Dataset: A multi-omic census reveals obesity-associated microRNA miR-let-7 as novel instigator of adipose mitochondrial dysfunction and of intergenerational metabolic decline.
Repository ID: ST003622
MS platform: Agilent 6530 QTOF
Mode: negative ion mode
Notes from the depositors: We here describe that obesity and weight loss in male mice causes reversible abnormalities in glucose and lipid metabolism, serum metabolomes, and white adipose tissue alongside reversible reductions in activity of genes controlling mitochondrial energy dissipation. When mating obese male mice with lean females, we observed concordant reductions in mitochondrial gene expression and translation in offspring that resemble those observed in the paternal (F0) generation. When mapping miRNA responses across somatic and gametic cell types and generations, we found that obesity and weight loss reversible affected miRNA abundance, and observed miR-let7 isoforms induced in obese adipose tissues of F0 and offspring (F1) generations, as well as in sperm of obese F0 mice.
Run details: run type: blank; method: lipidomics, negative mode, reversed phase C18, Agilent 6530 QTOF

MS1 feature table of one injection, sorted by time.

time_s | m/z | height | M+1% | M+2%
475 | 381.230 | 1.0e3 | - | -
476 | 226.984 | 1.2e3 | - | -
476 | 605.007 | 1.2e3 | - | -
476 | 365.031 | 9.9e2 | - | -
477 | 280.982 | 1.7e3 | - | -
477 | 423.145 | 1.4e3 | - | -
477 | 337.232 | 1.3e3 | - | -
477 | 1036.994 | 9.9e2 | - | -
477 | 455.099 | 9.2e2 | - | -
477 | 157.086 | 1.1e3 | - | -
477 | 478.995 | 9.7e2 | - | -
478 | 797.039 | 1.3e3 | - | -
478 | 203.103 | 1.0e3 | - | -
478 | 499.028 | 1.0e3 | - | -
478 | 383.174 | 9.2e2 | - | -
479 | 225.010 | 1.7e3 | - | -
479 | 155.030 | 1.4e3 | - | -
479 | 98.941 | 1.2e3 | - | -
479 | 401.137 | 9.9e2 | - | -
479 | 171.102 | 1.5e3 | - | -
480 | 367.005 | 1.3e3 | - | -
480 | 180.977 | 1.2e3 | - | -
480 | 292.023 | 1.1e3 | - | -
480 | 649.012 | 1.1e3 | - | -
480 | 505.004 | 1.5e3 | - | -
480 | 198.979 | 9.7e2 | - | -
481 | 219.007 | 1.6e3 | - | -
481 | 280.984 | 1.3e3 | - | -
481 | 227.205 | 1.2e3 | - | -
481 | 142.118 | 1.0e3 | - | -
481 | 710.024 | 9.3e2 | - | -
481 | 765.624 | 1.2e3 | 76 | -
481 | 466.308 | 9.6e2 | - | -
481 | 314.986 | 9.6e2 | - | -
481 | 560.994 | 9.4e2 | - | -
481 | 171.138 | 9.2e2 | - | -
482 | 157.088 | 1.1e3 | - | -
483 | 335.037 | 1.6e3 | - | -
483 | 203.027 | 1.3e3 | - | -
483 | 423.140 | 1.2e3 | - | -
